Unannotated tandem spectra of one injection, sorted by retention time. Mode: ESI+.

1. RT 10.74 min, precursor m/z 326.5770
186.201 (100), 187.242 (14), 308.334 (7), 307.073 (7), 230.866 (5), 283.089 (4), 184.172 (4), 265.118 (3), 291.303 (3), 151.959 (2), 311.178 (2), 134.990 (2), 316.334 (2), 226.178 (2), 268.990 (2), 188.054 (2), 310.191 (2), 271.991 (2), 212.979 (1), 308.084 (1), 227.209 (1), 317.990 (1), 251.084 (1), 311.928 (1), 216.178 (1), 279.146 (1), 133.146 (1), 253.741 (1)

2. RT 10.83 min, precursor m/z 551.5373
425.172 (100), 465.186 (61), 287.140 (33), 534.340 (27), 476.351 (22), 533.245 (22), 426.198 (21), 199.103 (21), 271.109 (20), 532.207 (18), 303.129 (16), 466.190 (13), 215.068 (9), 535.361 (9), 243.020 (8), 155.040 (7), 515.276 (6), 477.316 (6), 435.324 (5), 275.057 (5), 535.100 (5), 507.197 (5), 434.272 (5), 259.090 (5), 186.001 (5), 433.219 (5), 532.612 (4), 408.868 (4)

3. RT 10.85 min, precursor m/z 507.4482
381.133 (100), 421.180 (36), 382.160 (21), 491.244 (20), 243.101 (18), 489.208 (14), 287.052 (14), 447.182 (12), 299.172 (11), 449.211 (9), 488.318 (9), 349.100 (8), 409.297 (8), 399.357 (7), 435.184 (7), 422.282 (7), 259.017 (7), 462.285 (6), 155.023 (6), 171.024 (5), 445.357 (5), 350.150 (5), 411.293 (4), 261.129 (4), 478.737 (4), 203.022 (4), 383.032 (4), 277.114 (4)

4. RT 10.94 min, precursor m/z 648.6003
535.233 (100), 463.198 (79), 435.216 (48), 549.221 (40), 336.159 (33), 464.179 (26), 536.248 (26), 322.164 (17), 436.224 (14), 550.181 (10), 449.258 (9), 337.161 (8), 620.286 (7), 521.186 (6), 563.209 (6), 340.178 (5), 218.059 (5), 250.047 (5), 537.151 (4), 576.210 (4), 479.206 (4), 363.176 (4), 354.152 (4), 465.201 (4), 450.240 (4), 236.157 (3), 323.138 (3), 350.156 (3)

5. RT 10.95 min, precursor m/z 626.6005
196.105 (100), 214.126 (80), 598.240 (55), 413.232 (49), 513.207 (48), 385.186 (30), 210.092 (23), 514.237 (19), 215.142 (17), 186.147 (16), 599.304 (16), 414.257 (16), 197.120 (12), 232.163 (11), 427.215 (11), 485.185 (10), 200.135 (7), 412.862 (6), 386.188 (6), 314.165 (6), 609.219 (5), 300.188 (5), 498.302 (5), 431.245 (5), 598.874 (4), 459.108 (4), 315.039 (4), 608.277 (4)

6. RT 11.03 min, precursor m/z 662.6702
549.247 (100), 336.150 (52), 550.214 (30), 449.245 (27), 337.130 (14), 450.167 (9), 354.160 (8), 218.115 (6), 551.259 (5), 355.162 (3), 338.203 (3), 236.110 (3), 467.258 (2), 219.077 (2), 563.308 (1), 451.289 (1)

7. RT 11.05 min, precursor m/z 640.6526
196.118 (100), 214.150 (41), 527.229 (27), 427.220 (25), 612.230 (19), 197.119 (11), 528.212 (9), 445.110 (8), 215.110 (5), 529.175 (5), 428.213 (5), 186.114 (4), 613.334 (4), 314.117 (4), 268.168 (3), 399.151 (2), 623.238 (2), 398.873 (1), 611.757 (1), 426.492 (1), 429.263 (1), 315.054 (1), 512.383 (1)

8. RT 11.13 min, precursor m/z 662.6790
549.244 (100), 336.139 (56), 550.242 (29), 449.227 (27), 337.144 (18), 450.250 (9), 354.175 (7), 218.111 (7), 551.264 (5), 451.235 (3), 338.138 (2), 236.178 (2), 355.121 (2), 468.172 (1), 562.277 (1), 618.323 (1), 219.029 (1)

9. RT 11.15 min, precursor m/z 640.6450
196.112 (100), 214.125 (40), 427.265 (28), 527.233 (25), 612.251 (17), 197.201 (10), 186.097 (9), 428.246 (7), 613.243 (6), 528.096 (5), 622.244 (5), 314.162 (4), 215.149 (4), 528.299 (3), 614.256 (2), 399.034 (2), 426.858 (2), 499.267 (2), 445.158 (1), 187.007 (1), 529.079 (1), 198.174 (1)

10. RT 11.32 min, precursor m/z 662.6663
549.234 (100), 336.144 (62), 550.206 (35), 449.194 (25), 337.153 (14), 450.226 (10), 354.167 (9), 218.105 (7), 551.227 (6), 236.185 (5), 338.161 (2), 219.149 (2), 618.317 (2), 196.092 (1), 355.120 (1), 237.105 (1)

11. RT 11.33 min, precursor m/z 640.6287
196.140 (100), 214.128 (55), 527.254 (45), 427.236 (32), 197.140 (15), 612.313 (14), 528.211 (12), 428.197 (10), 186.057 (8), 215.122 (6), 445.178 (5), 529.316 (4), 429.228 (4), 613.183 (3), 399.277 (2), 613.360 (2), 446.161 (2), 443.897 (2), 582.053 (2), 314.172 (2), 315.216 (1), 426.116 (1), 561.200 (1), 444.747 (1), 332.148 (1), 611.545 (1), 598.147 (1), 268.085 (1)

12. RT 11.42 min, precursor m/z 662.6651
549.248 (100), 336.152 (67), 550.219 (32), 449.221 (27), 337.146 (17), 218.142 (9), 450.221 (7), 354.138 (6), 551.242 (5), 338.171 (3), 236.056 (3), 467.242 (2), 355.164 (2), 219.178 (1), 451.205 (1), 196.107 (1)

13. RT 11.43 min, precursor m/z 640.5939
196.113 (100), 214.108 (46), 527.226 (35), 427.238 (23), 612.251 (13), 528.206 (10), 197.157 (9), 613.323 (8), 314.149 (8), 186.111 (7), 428.256 (7), 215.097 (5), 622.246 (4), 398.757 (3), 526.911 (2), 446.164 (2), 268.148 (2), 445.077 (2), 429.376 (2), 529.221 (2), 588.181 (1), 468.209 (1), 611.872 (1), 585.929 (1), 606.150 (1)

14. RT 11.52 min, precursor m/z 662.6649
549.251 (100), 336.123 (53), 550.253 (35), 449.214 (25), 337.157 (15), 218.150 (8), 354.151 (7), 450.241 (6), 551.216 (6), 338.136 (3), 236.061 (2), 451.235 (2), 219.186 (2), 355.187 (2), 467.213 (2), 552.273 (1)

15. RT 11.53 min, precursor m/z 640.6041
196.112 (100), 214.104 (48), 527.219 (37), 427.183 (28), 197.136 (18), 612.322 (14), 215.108 (8), 428.223 (7), 528.272 (6), 445.063 (6), 623.221 (5), 314.104 (4), 613.183 (4), 186.063 (3), 529.330 (3), 622.187 (3), 268.190 (3), 399.209 (2), 595.024 (2), 198.029 (2), 395.221 (2), 210.071 (2), 604.411 (2), 499.145 (2), 466.185 (2), 345.272 (2), 621.293 (2), 283.168 (1)

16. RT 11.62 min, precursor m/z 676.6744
563.265 (100), 549.255 (55), 336.139 (53), 564.261 (40), 350.145 (29), 463.215 (27), 550.252 (19), 449.195 (13), 337.141 (13), 351.158 (11), 218.120 (10), 354.108 (10), 464.231 (8), 565.268 (7), 450.247 (4), 232.061 (3), 338.178 (3), 477.195 (2), 352.228 (2), 368.151 (2), 236.119 (2), 250.213 (2), 576.180 (1), 219.088 (1), 465.282 (1), 355.176 (1), 551.167 (1), 612.101 (1)

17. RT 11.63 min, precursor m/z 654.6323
196.143 (100), 210.153 (70), 214.112 (54), 541.248 (42), 441.251 (38), 228.151 (33), 626.253 (25), 542.263 (19), 427.274 (13), 197.136 (10), 527.184 (10), 211.138 (9), 627.270 (8), 445.076 (7), 428.173 (7), 200.162 (6), 186.033 (6), 229.161 (6), 459.206 (5), 314.258 (4), 442.253 (4), 314.078 (4), 399.225 (3), 636.110 (3), 282.093 (3), 423.299 (3), 414.062 (3), 413.169 (3)

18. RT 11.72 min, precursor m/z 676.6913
563.277 (100), 336.151 (70), 549.257 (48), 564.264 (44), 350.186 (33), 463.236 (20), 550.251 (18), 337.179 (14), 351.154 (13), 354.090 (10), 449.163 (10), 565.234 (9), 218.073 (6), 368.146 (6), 338.108 (6), 232.108 (5), 464.219 (5), 450.109 (4), 551.230 (3), 236.097 (3), 355.146 (3), 465.262 (2), 468.241 (2), 467.234 (2), 196.065 (2), 566.118 (2), 576.300 (1), 233.110 (1)

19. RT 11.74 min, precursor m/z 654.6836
210.135 (100), 196.137 (89), 214.142 (55), 541.264 (36), 441.242 (24), 626.297 (24), 228.138 (20), 527.221 (20), 427.266 (14), 440.987 (9), 445.188 (9), 197.116 (9), 211.141 (9), 542.250 (8), 459.210 (7), 627.225 (7), 446.071 (7), 442.284 (7), 528.191 (6), 186.082 (5), 200.055 (4), 428.278 (3), 229.164 (3), 215.085 (3), 460.064 (3), 413.107 (3), 314.151 (2), 268.272 (2)

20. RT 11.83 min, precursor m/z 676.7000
563.241 (100), 549.239 (56), 336.165 (51), 564.239 (39), 350.151 (34), 463.233 (23), 550.250 (16), 337.160 (13), 449.191 (12), 354.171 (12), 351.158 (11), 218.128 (8), 464.252 (8), 565.258 (7), 368.154 (4), 232.048 (4), 450.138 (3), 352.258 (3), 551.234 (3), 465.304 (3), 338.124 (2), 233.125 (2), 481.281 (2), 210.116 (1), 232.190 (1), 355.177 (1), 519.286 (1), 562.322 (1)

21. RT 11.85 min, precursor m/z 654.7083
196.109 (100), 210.138 (92), 214.134 (62), 541.258 (51), 441.228 (27), 228.121 (26), 626.289 (24), 527.270 (23), 211.139 (18), 427.251 (17), 542.230 (13), 215.094 (12), 197.120 (10), 627.352 (9), 528.200 (5), 200.092 (5), 459.112 (5), 442.315 (4), 186.165 (3), 328.236 (3), 445.009 (3), 628.192 (3), 314.191 (3), 398.928 (3), 428.163 (3), 212.129 (2), 627.067 (2), 229.182 (2)

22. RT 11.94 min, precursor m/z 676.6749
563.261 (100), 336.172 (64), 549.246 (48), 350.170 (37), 564.247 (34), 463.246 (25), 550.282 (16), 449.254 (14), 337.175 (12), 464.218 (10), 354.164 (8), 565.220 (8), 351.198 (7), 218.084 (7), 232.150 (4), 368.150 (4), 450.226 (4), 236.084 (4), 551.291 (4), 338.175 (3), 250.065 (3), 355.133 (2), 465.202 (2), 451.173 (2), 356.188 (1), 481.174 (1), 322.208 (1), 633.461 (1)

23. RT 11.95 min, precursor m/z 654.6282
210.168 (100), 196.083 (71), 214.118 (48), 441.258 (33), 541.296 (29), 527.225 (26), 228.132 (25), 626.290 (18), 427.208 (17), 211.108 (16), 542.331 (13), 459.309 (7), 200.143 (7), 215.083 (7), 627.290 (7), 528.225 (6), 197.090 (6), 442.247 (6), 314.168 (5), 445.055 (5), 635.964 (4), 282.192 (3), 229.120 (3), 636.291 (3), 413.115 (3), 440.738 (3), 526.327 (3), 635.192 (2)

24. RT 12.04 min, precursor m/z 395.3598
377.290 (100), 311.207 (94), 269.196 (36), 378.290 (30), 293.183 (30), 251.170 (27), 307.233 (24), 312.205 (23), 325.214 (15), 375.332 (13), 271.161 (10), 335.256 (9), 297.194 (9), 253.186 (9), 294.177 (8), 267.200 (8), 241.175 (8), 337.262 (7), 252.161 (7), 283.207 (7), 209.174 (6), 270.174 (6), 237.219 (5), 199.165 (5), 265.164 (5), 308.152 (4), 227.191 (4), 376.391 (4)

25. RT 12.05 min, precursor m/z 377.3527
159.109 (100), 171.096 (96), 293.188 (70), 251.164 (67), 157.133 (65), 253.170 (59), 197.138 (51), 211.105 (24), 185.176 (23), 252.115 (20), 209.088 (19), 307.212 (19), 249.117 (18), 160.104 (16), 172.135 (16), 223.101 (14), 250.108 (14), 142.089 (14), 294.155 (13), 143.057 (12), 183.109 (12), 281.230 (11), 227.217 (11), 237.190 (11), 279.155 (11), 198.127 (11), 199.152 (9), 277.145 (9)

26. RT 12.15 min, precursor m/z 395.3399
377.298 (100), 311.168 (82), 269.204 (38), 251.144 (30), 293.174 (23), 307.171 (21), 325.206 (21), 376.307 (13), 337.249 (12), 241.101 (12), 227.150 (12), 378.373 (11), 312.190 (9), 279.109 (8), 199.119 (7), 215.049 (7), 270.219 (7), 253.061 (6), 271.231 (6), 237.132 (6), 223.180 (5), 297.200 (5), 157.162 (4), 335.218 (4), 183.085 (4), 171.170 (4), 195.149 (4), 209.102 (3)

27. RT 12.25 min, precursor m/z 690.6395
563.276 (100), 577.266 (68), 350.179 (61), 564.250 (36), 463.252 (34), 336.163 (34), 578.261 (23), 351.163 (17), 477.282 (15), 337.162 (10), 464.265 (8), 232.133 (8), 565.273 (8), 478.288 (8), 218.111 (7), 368.181 (7), 579.255 (5), 354.205 (4), 352.201 (3), 250.215 (3), 233.147 (3), 338.193 (2), 646.309 (2), 495.273 (2), 369.204 (2), 576.319 (2), 481.278 (2), 219.086 (1)

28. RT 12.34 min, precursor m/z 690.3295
524.313 (100), 524.786 (41), 525.245 (39), 563.265 (36), 350.183 (27), 577.278 (22), 525.728 (18), 564.227 (12), 336.157 (10), 463.261 (9), 526.251 (7), 578.255 (6), 351.209 (5), 565.221 (4), 360.170 (4), 477.242 (4), 232.136 (4), 523.320 (4), 523.010 (3), 359.765 (3), 368.200 (3), 337.252 (2), 464.295 (2), 233.171 (2), 352.272 (1), 360.725 (1), 250.039 (1), 236.156 (1)

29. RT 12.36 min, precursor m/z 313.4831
257.127 (100), 239.203 (51), 121.140 (37), 285.147 (31), 117.064 (30), 137.032 (27), 238.928 (26), 258.161 (22), 124.084 (21), 187.116 (21), 178.806 (16), 269.241 (16), 125.087 (16), 168.021 (13), 227.084 (13), 167.053 (13), 295.147 (11), 271.178 (11), 139.185 (10), 303.022 (9), 152.116 (9), 135.022 (8), 276.147 (7), 179.127 (6), 110.074 (6), 221.177 (4), 215.176 (4), 149.990 (4)

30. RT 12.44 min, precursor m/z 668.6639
210.152 (100), 228.132 (38), 541.231 (23), 196.117 (22), 441.232 (20), 214.111 (14), 211.142 (13), 542.244 (13), 455.252 (11), 555.281 (10), 640.309 (10), 200.195 (7), 459.198 (6), 229.119 (5), 442.204 (5), 328.199 (4), 556.226 (4), 640.018 (3), 337.126 (3), 215.084 (3), 456.297 (2), 314.156 (2), 335.078 (2), 647.231 (2), 339.165 (2), 650.389 (2), 440.702 (2), 224.120 (2)

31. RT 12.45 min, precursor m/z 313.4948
257.265 (100), 109.149 (77), 239.051 (48), 221.178 (26), 137.177 (17), 258.270 (17), 103.081 (14), 151.047 (12), 125.137 (11), 139.169 (11), 177.213 (10), 297.361 (10), 135.033 (8), 240.147 (8), 165.114 (8), 110.936 (8), 159.097 (7), 229.178 (7), 296.205 (7), 110.126 (7), 295.179 (7), 186.053 (6), 163.178 (6), 152.146 (5), 107.101 (5), 174.116 (4), 230.178 (4), 166.178 (4)

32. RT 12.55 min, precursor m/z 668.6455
210.155 (100), 395.254 (44), 377.258 (40), 228.106 (35), 541.205 (25), 413.253 (19), 441.262 (18), 196.129 (18), 214.136 (17), 396.274 (16), 211.182 (15), 648.988 (14), 378.214 (12), 648.281 (12), 640.314 (12), 455.251 (11), 649.489 (11), 556.274 (10), 414.210 (9), 650.098 (7), 555.259 (7), 359.263 (6), 651.388 (5), 542.294 (5), 295.250 (5), 641.264 (5), 649.180 (5), 631.488 (4)

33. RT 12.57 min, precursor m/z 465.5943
447.239 (100), 390.990 (30), 448.253 (27), 449.157 (17), 446.292 (13), 355.180 (12), 419.024 (12), 421.147 (12), 391.948 (9), 449.376 (9), 407.180 (8), 419.906 (8), 393.063 (6), 169.184 (6), 326.250 (6), 429.453 (6), 405.162 (6), 455.241 (5), 309.303 (5), 261.272 (5), 424.172 (5), 430.302 (5), 377.288 (4), 362.834 (4), 322.105 (4), 423.327 (4), 437.057 (4), 404.368 (4)

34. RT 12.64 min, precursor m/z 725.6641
435.300 (100), 453.257 (60), 436.313 (24), 707.469 (18), 707.148 (18), 454.255 (18), 695.334 (15), 706.094 (13), 417.335 (8), 689.466 (8), 706.467 (7), 694.942 (7), 418.302 (5), 405.350 (5), 423.284 (5), 708.194 (4), 399.335 (4), 708.445 (4), 690.389 (3), 453.890 (3), 677.295 (3), 251.171 (3), 705.265 (2), 696.114 (2), 377.289 (2), 667.236 (2), 395.322 (2), 406.296 (2)

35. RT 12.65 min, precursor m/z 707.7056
435.280 (100), 689.407 (95), 417.277 (57), 690.355 (53), 453.243 (35), 436.238 (26), 418.321 (17), 399.325 (16), 688.230 (11), 671.376 (8), 405.291 (7), 705.386 (7), 687.485 (7), 377.300 (5), 631.316 (5), 688.430 (4), 454.292 (4), 672.493 (4), 295.129 (4), 378.202 (3), 434.659 (3), 361.299 (3), 677.275 (3), 423.215 (3), 706.155 (3), 535.394 (3), 400.315 (3), 670.990 (3)

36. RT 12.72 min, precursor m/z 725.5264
435.296 (100), 453.278 (68), 707.203 (33), 436.322 (24), 454.312 (18), 706.447 (15), 695.224 (15), 405.303 (9), 707.479 (8), 689.425 (8), 708.369 (7), 417.340 (6), 695.484 (6), 423.273 (6), 706.021 (6), 418.361 (6), 434.927 (5), 399.341 (4), 393.249 (4), 689.175 (4), 696.347 (3), 407.370 (3), 690.364 (3), 706.715 (3), 705.377 (3), 723.478 (3), 349.225 (3), 406.207 (3)

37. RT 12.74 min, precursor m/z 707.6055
435.273 (100), 689.400 (95), 705.350 (55), 690.339 (54), 417.288 (51), 453.234 (35), 436.283 (28), 399.239 (20), 688.352 (15), 418.345 (14), 671.455 (13), 631.418 (12), 377.299 (9), 423.235 (8), 688.744 (8), 405.266 (7), 454.356 (7), 672.474 (6), 265.122 (5), 687.293 (5), 400.365 (5), 670.264 (5), 343.257 (5), 266.232 (5), 663.412 (5), 706.089 (4), 419.304 (4), 295.267 (4)

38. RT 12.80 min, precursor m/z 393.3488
375.264 (100), 267.163 (48), 268.168 (39), 309.189 (23), 323.226 (18), 269.118 (17), 291.203 (15), 376.260 (15), 335.282 (14), 249.123 (13), 199.110 (12), 305.223 (10), 227.202 (10), 251.192 (9), 239.189 (9), 265.176 (8), 373.235 (7), 225.045 (7), 173.103 (7), 211.108 (6), 215.200 (6), 213.075 (6), 377.243 (6), 337.276 (5), 374.226 (5), 125.146 (5), 351.290 (4), 253.154 (4)

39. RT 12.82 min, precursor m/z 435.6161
405.304 (100), 277.157 (91), 417.250 (90), 251.140 (87), 393.220 (56), 399.275 (45), 418.252 (36), 406.300 (31), 305.202 (25), 195.098 (24), 291.213 (23), 341.188 (21), 278.187 (20), 265.132 (17), 394.251 (17), 249.187 (16), 279.187 (16), 209.047 (15), 253.188 (14), 161.148 (13), 365.201 (13), 407.247 (12), 347.246 (12), 252.110 (12), 303.198 (12), 317.178 (12), 315.244 (11), 263.156 (11)

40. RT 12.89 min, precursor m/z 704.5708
577.227 (100), 350.173 (61), 578.241 (32), 477.301 (25), 351.181 (16), 478.231 (9), 684.336 (8), 368.172 (8), 232.119 (7), 579.267 (6), 666.279 (4), 232.997 (4), 685.307 (4), 442.318 (4), 352.155 (4), 660.362 (3), 479.202 (3), 667.229 (3), 349.079 (3), 250.123 (3), 495.241 (2), 408.310 (2), 268.183 (2), 687.383 (2), 369.098 (2), 483.260 (2), 536.276 (2), 657.027 (1)

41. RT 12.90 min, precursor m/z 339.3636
321.254 (100), 303.305 (36), 322.296 (26), 199.175 (11), 255.149 (10), 304.315 (10), 241.200 (9), 227.225 (8), 181.118 (7), 213.212 (6), 269.207 (6), 185.151 (6), 191.201 (5), 209.176 (5), 149.127 (4), 283.172 (4), 163.135 (4), 177.166 (4), 265.245 (4), 195.170 (3), 205.181 (3), 179.202 (3), 233.245 (3), 251.172 (3), 127.119 (2), 170.972 (2), 268.931 (2), 167.111 (2)

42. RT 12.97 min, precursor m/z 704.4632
577.271 (100), 350.177 (72), 684.373 (66), 578.328 (41), 685.356 (39), 477.292 (25), 686.328 (24), 351.177 (15), 410.338 (14), 424.289 (14), 232.172 (12), 368.205 (10), 666.365 (8), 364.243 (8), 250.088 (7), 699.373 (7), 478.350 (7), 687.368 (7), 579.333 (6), 702.471 (6), 426.236 (6), 425.248 (6), 700.095 (6), 408.318 (5), 592.308 (5), 591.233 (5), 667.350 (5), 560.211 (5)

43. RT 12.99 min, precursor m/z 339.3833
321.230 (100), 322.297 (14), 303.236 (14), 239.098 (11), 240.211 (10), 163.139 (9), 156.995 (9), 166.993 (8), 256.116 (8), 241.146 (8), 237.088 (7), 105.111 (7), 171.143 (7), 209.132 (6), 268.884 (5), 213.049 (5), 227.092 (5), 213.234 (5), 219.085 (5), 320.716 (4), 185.075 (4), 127.061 (4), 220.116 (4), 298.239 (4), 169.022 (4), 255.106 (4), 233.209 (3)

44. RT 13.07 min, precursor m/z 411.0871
393.294 (100), 394.324 (28), 191.074 (23), 283.125 (14), 215.131 (13), 391.216 (13), 267.146 (13), 369.234 (11), 325.244 (11), 175.142 (11), 285.149 (10), 269.195 (9), 287.100 (8), 284.214 (8), 327.153 (8), 190.037 (8), 213.190 (7), 309.191 (7), 217.240 (7), 125.143 (7), 173.072 (7), 229.132 (6), 201.146 (6), 187.153 (6), 381.220 (6), 189.060 (5), 323.200 (5), 295.140 (5)

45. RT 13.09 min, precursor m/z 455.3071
411.267 (100), 437.273 (92), 327.221 (75), 438.248 (69), 413.226 (68), 453.486 (43), 439.372 (42), 370.154 (41), 328.162 (41), 195.122 (39), 251.136 (39), 301.196 (39), 412.207 (37), 431.894 (35), 435.290 (34), 449.992 (33), 433.796 (32), 414.273 (32), 436.320 (29), 360.295 (28), 414.994 (27), 235.105 (26), 432.403 (26), 393.297 (23), 413.956 (22), 209.140 (20), 303.116 (20), 283.053 (19)

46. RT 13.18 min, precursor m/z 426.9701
409.259 (100), 407.287 (55), 283.162 (38), 285.154 (35), 408.306 (22), 255.126 (22), 379.307 (20), 301.193 (16), 303.147 (15), 381.340 (15), 410.252 (14), 397.301 (14), 284.156 (13), 327.238 (11), 299.174 (11), 337.197 (10), 383.303 (10), 391.215 (10), 365.258 (8), 339.227 (8), 281.133 (8), 355.241 (7), 363.264 (7), 311.236 (7), 267.169 (7), 341.132 (6), 239.131 (6), 273.123 (6)

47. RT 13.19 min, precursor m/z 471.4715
453.237 (100), 188.132 (84), 454.244 (55), 391.237 (40), 452.292 (36), 359.137 (29), 455.253 (20), 142.942 (20), 351.238 (19), 425.219 (18), 429.234 (17), 357.176 (14), 441.405 (13), 442.171 (13), 413.311 (12), 189.120 (12), 399.254 (11), 369.181 (11), 443.199 (10), 431.139 (10), 347.277 (10), 360.135 (10), 361.242 (9), 444.268 (9), 229.156 (8), 426.242 (8), 341.354 (8), 412.380 (8)

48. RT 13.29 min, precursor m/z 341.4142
285.212 (100), 109.130 (65), 123.120 (41), 137.125 (32), 266.870 (19), 267.213 (18), 201.095 (15), 229.212 (14), 177.210 (13), 286.258 (13), 187.153 (12), 151.154 (10), 249.259 (9), 193.225 (9), 207.178 (9), 149.095 (8), 139.022 (8), 248.241 (8), 125.096 (8), 167.092 (6), 209.241 (6), 103.112 (6), 186.847 (6), 308.928 (5), 163.161 (5), 321.273 (5), 142.835 (5), 124.835 (5)

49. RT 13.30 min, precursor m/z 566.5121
387.249 (100), 388.206 (55), 387.729 (53), 388.737 (19), 386.294 (12), 254.107 (5), 385.768 (3), 389.269 (3), 386.832 (1), 489.171 (1), 240.916 (1), 507.217 (1)

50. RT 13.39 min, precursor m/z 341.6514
323.310 (100), 116.985 (67), 109.132 (62), 285.278 (39), 111.138 (35), 228.928 (34), 325.255 (24), 305.332 (23), 151.168 (17), 324.232 (16), 267.133 (15), 299.221 (15), 187.146 (13), 179.063 (13), 242.981 (12), 286.270 (11), 249.178 (11), 304.815 (11), 168.179 (11), 207.151 (10), 223.241 (10), 240.959 (10), 280.961 (9), 301.334 (9), 232.241 (8), 152.932 (8), 200.953 (8), 314.303 (8)

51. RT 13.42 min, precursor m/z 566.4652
387.289 (100), 341.318 (71), 388.235 (47), 387.760 (38), 342.338 (16), 388.707 (15), 507.266 (11), 386.342 (6), 359.299 (6), 415.162 (6), 509.229 (5), 385.806 (5), 433.271 (4), 508.242 (3), 386.850 (3), 389.226 (3), 255.174 (2), 343.307 (2), 359.911 (2), 491.210 (2), 492.155 (2), 417.191 (2), 435.161 (1), 489.301 (1), 240.992 (1), 362.026 (1), 416.252 (1), 558.708 (1)

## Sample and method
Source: Fungi
Acquired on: amaZon X
Preparation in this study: Crude extracts of fungal strains in pure culture analysed by UPLC-ESI-MS/MS on an amaZon X ion trap.
Material: crude extract of pure fungal culture
Method: UPLC-ESI-MS/MS, amaZon X
Setting: root endosphere isolate
Project: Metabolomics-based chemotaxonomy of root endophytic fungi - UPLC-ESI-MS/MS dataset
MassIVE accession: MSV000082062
